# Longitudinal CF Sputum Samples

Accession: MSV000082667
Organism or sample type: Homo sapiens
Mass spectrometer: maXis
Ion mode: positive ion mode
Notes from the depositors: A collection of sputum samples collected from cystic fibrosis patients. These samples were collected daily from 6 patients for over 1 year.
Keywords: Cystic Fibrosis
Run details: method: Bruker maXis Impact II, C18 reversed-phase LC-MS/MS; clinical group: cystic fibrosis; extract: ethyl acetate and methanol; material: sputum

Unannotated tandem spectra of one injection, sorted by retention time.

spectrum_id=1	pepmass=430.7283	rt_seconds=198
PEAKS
86.0924[548]
120.0779[102]
129.0993[135]
141.1018[119]
156.0991[174]
201.1218[999]
202.1241[167]
229.1197[110]
312.1290[107]
383.1681[151]

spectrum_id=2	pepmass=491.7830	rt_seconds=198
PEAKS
70.0598[234]
86.0923[999]
183.1477[210]
187.1436[205]
197.1295[195]
215.1388[260]
231.0971[250]
244.1642[589]
291.1457[552]
325.1845[266]

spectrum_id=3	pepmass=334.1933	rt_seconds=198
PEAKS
70.0592[311]
84.0755[227]
110.0674[281]
129.0992[228]
136.0732[960]
147.1105[338]
169.1311[210]
239.1131[999]
251.1017[433]
322.1517[366]

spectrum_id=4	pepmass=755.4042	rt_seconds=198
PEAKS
200.1036[362]
214.1157[224]
230.1131[999]
314.1449[284]
325.1501[244]
343.1968[490]
385.2170[294]
413.2172[301]
498.3018[334]
526.2982[346]

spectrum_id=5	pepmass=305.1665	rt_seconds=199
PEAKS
84.0765[637]
86.0914[281]
110.0664[89]
120.0778[172]
129.0995[999]
130.1058[118]
159.0897[105]
173.1259[407]
188.0703[129]
209.0900[252]

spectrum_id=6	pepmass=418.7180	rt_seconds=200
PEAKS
86.0922[425]
101.0685[122]
110.0674[172]
120.0779[154]
129.0983[122]
142.1201[122]
172.0701[194]
187.1433[999]
188.1460[115]
305.1631[130]

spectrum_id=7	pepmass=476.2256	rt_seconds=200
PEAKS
86.0917[358]
102.0496[120]
120.0775[167]
129.0983[168]
141.1000[134]
156.1015[245]
159.0755[176]
187.0699[250]
201.1220[999]
294.1807[180]

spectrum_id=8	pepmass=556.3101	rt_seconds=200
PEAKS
70.0585[136]
72.0753[160]
86.0915[172]
136.0746[116]
186.1231[143]
212.1034[112]
213.0863[160]
214.1165[343]
215.1364[107]
230.1129[999]

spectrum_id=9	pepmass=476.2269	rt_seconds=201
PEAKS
84.0406[196]
86.0921[813]
102.0510[230]
110.0674[220]
129.0992[183]
199.0696[443]
201.1223[999]
217.0826[352]
227.0679[184]
245.0753[340]

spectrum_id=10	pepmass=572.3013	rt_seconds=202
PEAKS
70.0599[405]
86.0923[298]
129.0992[999]
185.0900[385]
203.1015[971]
216.1333[513]
230.1147[296]
231.0959[548]
240.1342[387]
442.2318[324]

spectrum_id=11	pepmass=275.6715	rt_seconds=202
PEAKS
70.0591[153]
86.0916[267]
110.0674[999]
162.0995[233]
166.0595[354]
181.1058[191]
207.1233[231]
209.1027[273]
217.1077[108]
235.1193[549]

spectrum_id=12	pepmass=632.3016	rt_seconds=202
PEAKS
70.0613[203]
84.0393[175]
102.0501[229]
172.0591[250]
203.1020[646]
259.0927[229]
266.1131[999]
301.1034[255]
335.1709[215]
363.1671[340]

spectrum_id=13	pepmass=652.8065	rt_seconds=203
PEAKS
70.0604[165]
84.0750[260]
129.1002[999]
213.0854[248]
226.1187[308]
258.1481[157]
276.1569[164]
344.1277[257]
544.2070[401]
651.2682[198]

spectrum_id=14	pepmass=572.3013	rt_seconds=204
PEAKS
70.0601[512]
84.0770[222]
129.0992[999]
185.0912[434]
203.1012[558]
216.1329[239]
230.1118[231]
231.0978[398]
240.1346[262]
442.2276[226]

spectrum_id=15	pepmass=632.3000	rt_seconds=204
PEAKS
70.0603[251]
102.0509[245]
203.1021[967]
243.1124[212]
259.0897[206]
266.1136[999]
301.1024[243]
335.1718[384]
363.1668[266]
476.2489[258]

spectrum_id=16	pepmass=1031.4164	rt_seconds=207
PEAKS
234.1081[413]
245.0743[341]
333.1790[355]
340.1523[437]
360.1044[698]
455.1794[999]
584.2220[577]
681.2365[299]
699.2480[866]
700.2446[314]

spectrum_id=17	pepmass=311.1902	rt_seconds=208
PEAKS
70.0599[121]
86.0917[674]
110.0673[999]
157.1308[279]
162.1008[185]
166.0595[278]
181.1063[176]
207.1243[199]
209.1033[218]
235.1183[626]

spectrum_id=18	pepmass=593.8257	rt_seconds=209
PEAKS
84.0405[394]
84.0753[635]
86.0920[367]
101.0666[440]
102.0495[308]
118.0827[280]
129.0990[494]
183.1126[461]
229.1187[999]
370.2430[294]

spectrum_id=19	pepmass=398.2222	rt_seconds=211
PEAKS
70.0602[251]
86.0919[709]
110.0671[999]
120.0776[173]
178.1317[112]
223.1563[136]
224.1128[127]
252.1057[441]
337.1952[246]
365.1945[218]

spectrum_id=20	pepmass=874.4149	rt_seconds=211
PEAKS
86.0920[138]
185.0932[103]
213.0857[183]
284.1243[312]
286.1407[94]
355.1626[100]
401.2032[999]
402.2069[199]
456.2089[274]
502.2536[170]

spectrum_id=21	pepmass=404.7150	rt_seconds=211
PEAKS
70.0603[178]
84.0402[308]
84.0760[244]
86.0922[162]
102.0518[258]
120.0773[999]
129.0989[167]
166.0848[310]
173.1260[152]
195.0777[205]

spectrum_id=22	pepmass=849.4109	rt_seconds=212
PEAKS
110.0673[615]
213.0865[229]
290.1710[145]
314.1356[226]
320.1711[257]
348.1664[950]
502.2524[677]
503.2566[167]
560.2480[242]
849.4091[999]

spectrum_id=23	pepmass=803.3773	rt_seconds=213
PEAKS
242.1138[477]
245.0761[484]
311.1353[691]
371.1222[392]
415.2559[999]
424.2197[506]
472.2767[378]
555.2042[824]
668.2919[794]
686.2997[450]

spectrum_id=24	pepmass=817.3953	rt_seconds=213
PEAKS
185.0920[201]
201.1234[316]
213.0857[371]
229.1165[338]
284.1227[508]
298.1414[298]
316.1486[180]
399.1855[192]
401.2047[999]
403.1831[389]

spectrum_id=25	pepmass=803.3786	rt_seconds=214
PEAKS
185.0898[750]
224.1017[640]
242.1132[781]
245.0769[715]
298.1773[481]
311.1352[927]
371.1212[654]
415.2557[999]
555.2048[667]
668.2878[542]

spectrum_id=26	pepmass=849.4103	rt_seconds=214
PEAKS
110.0680[270]
213.0849[152]
314.1360[118]
320.1729[198]
348.1684[545]
349.1705[152]
502.2535[428]
503.2535[140]
560.2489[137]
849.4099[999]

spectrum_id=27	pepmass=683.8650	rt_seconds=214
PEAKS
70.0591[185]
129.0996[999]
216.1360[286]
313.1864[321]
442.2299[189]
465.2124[193]
466.2002[174]
483.2193[365]
674.3740[314]
683.8630[266]

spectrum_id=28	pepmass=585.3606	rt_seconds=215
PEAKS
84.0766[180]
86.0920[926]
129.0994[403]
130.0854[187]
147.1105[445]
197.1271[228]
230.1487[169]
248.1605[817]
439.2600[214]
585.3612[999]

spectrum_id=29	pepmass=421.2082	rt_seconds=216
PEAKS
70.0603[244]
84.0767[249]
86.0919[999]
129.0991[480]
136.0719[235]
147.1103[243]
155.0791[631]
199.1798[302]
218.1497[222]
284.1251[899]

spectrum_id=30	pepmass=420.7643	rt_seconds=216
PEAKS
70.0604[379]
84.0773[220]
86.0914[999]
129.1008[262]
147.1109[216]
155.0798[632]
199.1785[258]
256.1292[229]
284.1249[758]
397.2102[219]

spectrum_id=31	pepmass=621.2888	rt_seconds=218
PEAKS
129.0994[409]
136.0722[333]
217.0820[999]
226.1538[373]
245.0768[909]
286.1394[321]
328.1133[531]
346.1268[294]
355.2012[420]
540.0096[450]

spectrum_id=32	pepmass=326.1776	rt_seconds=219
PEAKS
70.0598[261]
74.0545[252]
86.0923[712]
112.0824[395]
175.1167[433]
201.1224[999]
253.1666[327]
288.2032[791]
305.1605[561]
322.1858[251]

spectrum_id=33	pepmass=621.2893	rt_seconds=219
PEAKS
86.0921[373]
129.0995[484]
215.1370[488]
217.0800[727]
226.1542[425]
237.1241[467]
245.0741[419]
328.1163[431]
477.9854[597]
540.0051[999]

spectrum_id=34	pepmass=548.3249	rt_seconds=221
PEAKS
70.0592[229]
86.0921[999]
129.0986[172]
183.1486[209]
199.1800[382]
203.1017[228]
227.1733[189]
231.0976[294]
244.1657[453]
325.1886[307]

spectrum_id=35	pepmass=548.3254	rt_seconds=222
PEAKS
70.0600[266]
84.0763[190]
86.0919[999]
136.0727[211]
183.1481[229]
199.1793[452]
231.0971[220]
244.1647[286]
325.1901[197]
358.2134[194]

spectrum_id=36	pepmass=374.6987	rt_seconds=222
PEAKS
70.0587[202]
84.0767[225]
86.0915[250]
102.0509[244]
120.0781[494]
129.0992[967]
181.0589[216]
217.0823[280]
229.1539[999]
230.1583[188]

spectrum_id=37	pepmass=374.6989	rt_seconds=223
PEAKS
70.0597[339]
84.0397[320]
84.0757[322]
86.0917[283]
102.0503[256]
120.0775[506]
129.0998[999]
181.0601[230]
217.0819[316]
229.1545[939]

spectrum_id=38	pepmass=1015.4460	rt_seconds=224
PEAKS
129.1005[137]
138.0539[144]
186.0747[221]
197.0433[132]
204.0875[436]
215.1394[191]
226.1548[388]
274.0918[999]
275.1008[135]
292.1045[233]

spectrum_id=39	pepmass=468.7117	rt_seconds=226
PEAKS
84.0758[286]
86.0929[137]
104.0494[273]
129.0989[590]
130.0624[364]
132.0783[317]
159.0894[999]
170.0581[672]
240.1350[265]
260.1977[166]

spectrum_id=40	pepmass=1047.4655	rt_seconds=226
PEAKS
129.1001[228]
244.1299[107]
344.1313[102]
355.1596[110]
470.2273[123]
544.2144[107]
585.2529[130]
675.3065[318]
787.3309[103]
1047.4688[999]

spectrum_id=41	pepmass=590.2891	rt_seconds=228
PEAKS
102.0493[106]
136.0727[999]
165.0536[179]
182.0798[509]
193.0965[139]
239.1118[508]
322.1526[285]
340.1618[284]
421.2189[166]
439.2308[191]

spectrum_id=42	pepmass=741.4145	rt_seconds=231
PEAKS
213.0864[373]
287.1356[296]
326.1729[388]
398.1682[999]
399.1726[309]
400.2215[310]
511.2496[554]
610.3214[497]
628.3307[297]
741.4162[946]

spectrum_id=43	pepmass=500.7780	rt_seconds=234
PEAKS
70.0594[427]
86.0925[328]
129.0995[281]
159.0895[999]
173.1256[656]
185.0894[189]
215.1391[612]
254.1145[230]
298.1568[194]
486.2610[191]

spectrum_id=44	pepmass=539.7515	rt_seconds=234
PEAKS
70.0591[362]
84.0403[178]
86.0910[381]
120.0781[251]
136.0732[515]
159.0900[262]
183.1482[176]
188.0692[999]
235.1168[385]
345.1691[649]

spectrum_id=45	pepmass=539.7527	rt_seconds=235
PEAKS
70.0596[409]
84.0395[259]
86.0922[490]
110.0677[264]
120.0777[320]
136.0731[999]
188.0691[732]
226.1153[390]
235.1183[550]
345.1671[443]

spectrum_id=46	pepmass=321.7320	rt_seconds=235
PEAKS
84.0766[118]
86.0914[999]
129.0999[150]
130.0826[163]
143.1149[521]
147.1101[392]
171.1113[96]
199.1794[281]
227.1749[127]
246.1808[232]

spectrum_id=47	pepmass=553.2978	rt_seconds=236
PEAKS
72.0759[242]
86.0918[360]
116.0666[288]
129.0987[297]
166.0860[204]
201.1228[999]
229.1165[210]
297.1566[909]
306.1450[289]
325.1493[316]

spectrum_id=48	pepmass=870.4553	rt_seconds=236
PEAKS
213.0861[252]
270.1078[197]
287.1334[254]
370.1752[206]
398.1677[999]
469.2433[232]
497.2356[522]
628.3305[791]
629.3329[304]
739.3604[163]

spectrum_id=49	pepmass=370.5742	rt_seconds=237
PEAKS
70.0595[507]
86.0918[999]
129.0990[376]
155.0795[694]
157.1056[568]
225.1705[606]
242.1982[687]
270.1931[662]
284.1239[584]
355.2816[934]

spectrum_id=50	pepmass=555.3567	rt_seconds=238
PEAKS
86.0917[999]
129.0997[825]
130.0837[498]
147.1099[784]
218.1507[531]
284.1233[673]
297.1558[813]
468.3652[520]
496.3639[751]
555.3598[569]

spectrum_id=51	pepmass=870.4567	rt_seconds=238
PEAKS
213.0872[232]
270.1086[230]
287.1363[358]
370.1731[158]
398.1685[999]
399.1679[184]
497.2359[576]
628.3310[971]
629.3364[257]
640.2949[170]

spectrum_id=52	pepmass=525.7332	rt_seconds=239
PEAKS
84.0766[432]
104.0491[419]
129.0991[999]
130.0625[797]
159.0900[841]
169.0743[389]
240.1337[376]
256.1081[255]
260.1976[401]
273.1347[411]

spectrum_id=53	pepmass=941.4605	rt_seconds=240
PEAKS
183.1468[792]
211.1443[999]
293.1155[515]
350.1347[300]
374.2089[684]
503.2534[430]
504.2555[300]
531.2114[245]
741.3460[974]
742.3489[479]

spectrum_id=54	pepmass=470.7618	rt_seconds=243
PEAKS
86.0920[229]
120.0777[999]
121.0813[94]
129.0997[153]
207.1103[139]
233.1644[186]
248.1602[218]
282.1487[87]
349.2120[114]
446.2583[151]

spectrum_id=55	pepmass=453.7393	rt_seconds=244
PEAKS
86.0923[624]
120.0777[999]
185.0543[318]
202.0807[347]
230.0766[382]
249.1235[340]
271.1769[379]
304.1632[326]
417.2478[407]
451.2301[602]

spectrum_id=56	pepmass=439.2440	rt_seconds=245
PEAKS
86.0921[426]
120.0773[414]
129.1005[159]
130.0832[180]
141.1000[150]
147.1099[171]
156.1002[151]
198.0858[147]
201.1224[999]
260.1968[219]

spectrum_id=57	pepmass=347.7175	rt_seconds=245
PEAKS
86.0917[476]
110.0682[999]
132.0987[151]
178.1329[285]
223.1542[711]
224.1583[106]
251.1504[915]
252.1537[118]
302.1618[227]
344.1736[201]

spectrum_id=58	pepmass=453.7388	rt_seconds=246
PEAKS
86.0922[697]
87.0501[350]
120.0771[999]
175.1185[319]
202.0826[284]
230.0750[370]
271.1765[343]
304.1609[250]
417.2485[382]
451.2300[718]

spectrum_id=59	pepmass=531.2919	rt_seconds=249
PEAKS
70.0591[219]
84.0380[113]
86.0916[158]
101.0666[90]
120.0781[421]
136.0725[97]
215.1387[999]
216.1430[94]
442.2075[127]
459.2346[153]

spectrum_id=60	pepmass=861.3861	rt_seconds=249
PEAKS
70.0600[109]
86.0905[151]
112.0831[104]
120.0776[253]
130.0621[117]
136.0730[246]
141.1010[86]
159.0894[317]
854.6384[72]
861.3848[999]

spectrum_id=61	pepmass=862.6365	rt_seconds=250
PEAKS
70.0605[75]
86.0915[130]
120.0777[167]
130.0619[88]
136.0735[219]
159.0899[217]
854.3870[75]
860.8851[533]
861.1355[999]
862.6355[68]

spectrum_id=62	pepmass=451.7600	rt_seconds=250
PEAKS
70.0592[100]
86.0921[286]
173.1272[999]
174.1290[130]
185.1012[171]
237.1334[228]
254.1613[414]
302.1724[158]
373.2354[118]
401.2306[170]

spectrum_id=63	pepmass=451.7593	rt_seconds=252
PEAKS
70.0595[217]
86.0917[452]
113.0677[112]
173.1265[999]
185.1015[268]
237.1346[334]
254.1607[527]
302.1711[125]
373.2363[127]
401.2297[174]

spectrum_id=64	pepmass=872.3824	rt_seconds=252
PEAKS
70.0601[181]
86.0918[267]
112.0825[139]
120.0771[301]
130.0630[211]
136.0725[384]
159.0901[616]
843.3781[181]
843.6218[143]
872.3837[999]

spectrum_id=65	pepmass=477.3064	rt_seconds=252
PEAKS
86.0915[999]
147.1109[151]
155.0797[446]
199.1808[683]
218.1482[212]
227.1750[491]
256.1289[204]
284.1241[857]
369.2139[194]
397.2076[262]

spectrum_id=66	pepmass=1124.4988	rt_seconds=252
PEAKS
159.0900[63]
1109.8280[62]
1110.1566[196]
1113.4904[85]
1118.1437[118]
1118.4945[222]
1118.8278[156]
1119.1387[156]
1119.4915[72]
1124.4958[999]

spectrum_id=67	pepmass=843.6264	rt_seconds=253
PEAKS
70.0598[126]
86.0919[174]
112.0836[80]
120.0778[163]
130.0623[95]
136.0731[183]
141.0996[70]
159.0896[247]
832.6242[58]
843.6254[999]

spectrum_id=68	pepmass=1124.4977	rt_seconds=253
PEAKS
1109.4918[143]
1109.8225[87]
1110.1548[104]
1110.4818[97]
1118.1503[124]
1118.4911[224]
1118.8156[233]
1119.1484[166]
1119.4790[101]
1124.4994[999]

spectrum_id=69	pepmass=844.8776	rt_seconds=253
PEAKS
70.0598[72]
86.0918[165]
112.0832[75]
120.0775[169]
130.0620[80]
136.0728[158]
159.0899[245]
832.6237[58]
843.1249[595]
843.3752[999]

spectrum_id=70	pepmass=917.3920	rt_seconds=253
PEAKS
86.0916[314]
120.0795[501]
159.0891[374]
789.9893[297]
843.1248[795]
843.3744[981]
843.6246[999]
843.8779[832]
844.1249[568]
844.3762[370]

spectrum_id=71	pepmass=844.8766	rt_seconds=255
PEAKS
70.0601[141]
86.0917[231]
112.0835[97]
120.0777[258]
130.0622[141]
136.0724[240]
141.0982[93]
159.0896[376]
843.1257[594]
843.3759[999]

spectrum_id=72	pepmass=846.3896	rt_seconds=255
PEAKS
86.0909[252]
120.0781[409]
136.0733[357]
159.0897[519]
843.1259[505]
843.3751[852]
843.6240[999]
843.8770[675]
844.1277[385]
844.3727[313]

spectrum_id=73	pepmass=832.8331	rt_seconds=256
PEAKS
70.0602[75]
86.0919[83]
229.1536[999]
230.1578[141]
245.0827[51]
340.1512[63]
409.1762[50]
455.1795[102]
584.2172[58]
699.2458[52]

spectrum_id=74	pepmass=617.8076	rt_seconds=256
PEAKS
86.0920[475]
102.0517[285]
120.0756[303]
129.1013[238]
136.0733[179]
217.0787[337]
230.0803[342]
245.0766[999]
393.9671[209]
540.0104[460]

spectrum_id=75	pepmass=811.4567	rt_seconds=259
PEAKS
127.0839[560]
155.0794[999]
252.1346[610]
253.1373[205]
294.1820[171]
323.2077[324]
351.2012[194]
567.2794[172]
652.3698[167]
680.3588[168]

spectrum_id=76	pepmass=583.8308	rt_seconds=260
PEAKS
70.0604[304]
84.0759[366]
86.0915[951]
129.0998[999]
186.1202[362]
189.1222[285]
200.1018[502]
212.1026[966]
226.1177[524]
325.1865[487]

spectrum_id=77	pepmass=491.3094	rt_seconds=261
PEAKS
86.0922[999]
102.0508[452]
155.0794[387]
225.1702[677]
253.1649[347]
284.1263[365]
355.2830[329]
366.2511[329]
383.2803[384]
468.3664[884]

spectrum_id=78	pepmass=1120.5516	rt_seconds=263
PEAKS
251.1027[146]
380.1475[385]
398.1694[402]
497.2361[288]
628.3314[999]
629.3347[294]
741.4152[137]
890.3903[133]
989.4603[118]
1120.5531[244]

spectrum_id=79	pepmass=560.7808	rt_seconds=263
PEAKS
86.0923[233]
132.0993[182]
136.0724[177]
213.0858[207]
223.1077[999]
251.1024[610]
270.1106[219]
287.1358[320]
380.1464[387]
398.1661[303]

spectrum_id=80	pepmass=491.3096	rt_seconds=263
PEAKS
86.0919[999]
225.1702[448]
253.1652[381]
256.1283[271]
284.1245[342]
355.2826[288]
366.2510[266]
383.2781[333]
468.3671[613]
469.3721[246]

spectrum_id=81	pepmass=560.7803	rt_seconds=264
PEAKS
86.0919[462]
136.0735[239]
213.0861[272]
223.1074[999]
224.1089[164]
251.1023[417]
270.1060[159]
287.1353[218]
380.1467[370]
398.1693[257]

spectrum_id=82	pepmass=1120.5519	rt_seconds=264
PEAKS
251.1004[134]
380.1490[395]
398.1687[410]
497.2354[292]
628.3312[999]
629.3321[259]
741.4177[141]
890.3891[117]
989.4535[159]
1120.5497[191]

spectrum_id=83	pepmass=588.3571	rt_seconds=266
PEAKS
86.0912[312]
120.0768[217]
136.0751[69]
199.1788[230]
203.1012[433]
231.0983[999]
232.1030[178]
245.1872[229]
326.1687[80]
344.1826[267]

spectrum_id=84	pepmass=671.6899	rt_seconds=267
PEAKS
70.0599[524]
120.0749[185]
159.0888[177]
263.1396[999]
264.1460[203]
323.1750[286]
573.7943[401]
574.2946[221]
664.8640[324]
665.3646[302]

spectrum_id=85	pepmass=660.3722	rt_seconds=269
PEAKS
101.0662[684]
143.1163[316]
171.1114[393]
215.1384[999]
216.1408[166]
245.1283[175]
299.1708[789]
300.1738[200]
362.2112[247]
415.2569[161]

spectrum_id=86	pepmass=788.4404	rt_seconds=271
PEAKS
86.0911[118]
145.0954[225]
173.0904[389]
215.1366[170]
243.1355[242]
302.1355[999]
303.1402[117]
387.2250[149]
415.2192[352]
528.3018[100]

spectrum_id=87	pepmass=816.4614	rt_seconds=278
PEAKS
86.0922[257]
159.0892[272]
272.1768[999]
273.1804[205]
287.1735[241]
297.1555[507]
300.1715[348]
315.1669[438]
428.2518[307]
816.4547[172]

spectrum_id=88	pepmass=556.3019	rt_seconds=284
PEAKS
86.0918[164]
120.0773[999]
121.0810[81]
165.1013[481]
166.0859[91]
230.0755[60]
242.0821[111]
259.1071[154]
276.1338[365]
277.1372[89]

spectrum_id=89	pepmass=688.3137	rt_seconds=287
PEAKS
104.0485[253]
159.0894[999]
160.0927[149]
240.0976[461]
290.1332[208]
301.1547[428]
318.1256[163]
318.1813[221]
343.1429[112]
371.1396[179]

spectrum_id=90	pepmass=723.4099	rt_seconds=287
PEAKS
86.0921[442]
120.0767[252]
136.0728[165]
187.1436[999]
215.1368[192]
230.0763[265]
316.1510[192]
349.1500[161]
377.1454[186]
523.3232[154]

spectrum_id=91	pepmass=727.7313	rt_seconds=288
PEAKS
86.0916[430]
120.0774[409]
136.0727[202]
187.1428[999]
215.1388[192]
229.1525[239]
230.0772[248]
316.1504[328]
377.1450[182]
523.3298[158]

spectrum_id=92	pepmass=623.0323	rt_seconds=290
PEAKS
120.0773[227]
351.9582[177]
393.9754[358]
415.9664[154]
455.9911[141]
475.9944[311]
477.9900[385]
540.0053[785]
558.0215[547]
623.0300[999]

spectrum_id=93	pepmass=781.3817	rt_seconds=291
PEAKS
120.0769[468]
217.1354[144]
231.1001[346]
259.0930[999]
263.1432[200]
388.1492[223]
406.1595[748]
407.1717[145]
519.2470[143]
650.2886[114]

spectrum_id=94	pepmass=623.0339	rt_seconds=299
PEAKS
120.0768[470]
207.1107[403]
235.1072[222]
393.9733[282]
475.9959[325]
477.9949[335]
540.0073[999]
558.0160[442]
564.3143[208]
623.0322[839]

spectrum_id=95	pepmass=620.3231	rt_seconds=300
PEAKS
86.0964[168]
120.0757[445]
207.1110[355]
208.1124[203]
393.9695[220]
455.9944[197]
475.9915[244]
477.9886[279]
540.0039[999]
558.0116[170]

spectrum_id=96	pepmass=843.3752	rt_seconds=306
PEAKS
86.0922[198]
120.0780[717]
165.1005[394]
166.0853[101]
259.1092[131]
276.1353[999]
277.1393[156]
279.1699[139]
389.2202[242]
498.2686[90]

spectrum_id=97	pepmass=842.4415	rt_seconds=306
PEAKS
86.0915[188]
120.0775[752]
165.1011[411]
259.1092[183]
276.1349[999]
277.1360[185]
370.1706[110]
389.2200[301]
498.2659[98]
613.2965[84]

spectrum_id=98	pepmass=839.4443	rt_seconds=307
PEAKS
86.0930[135]
120.0782[647]
165.1012[364]
186.0928[86]
248.1395[112]
259.1070[118]
276.1349[999]
277.1388[136]
389.2193[320]
498.2705[82]

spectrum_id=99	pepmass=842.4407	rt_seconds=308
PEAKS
86.0919[241]
120.0772[556]
165.1008[538]
248.1401[161]
259.1089[226]
276.1354[999]
277.1375[195]
279.1708[130]
370.1728[173]
389.2191[189]

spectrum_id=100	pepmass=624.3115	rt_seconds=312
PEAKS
72.0769[36]
331.9499[37]
393.9745[40]
395.9647[35]
455.9865[44]
475.9945[42]
477.9918[93]
540.0056[146]
558.0170[69]
622.0295[999]
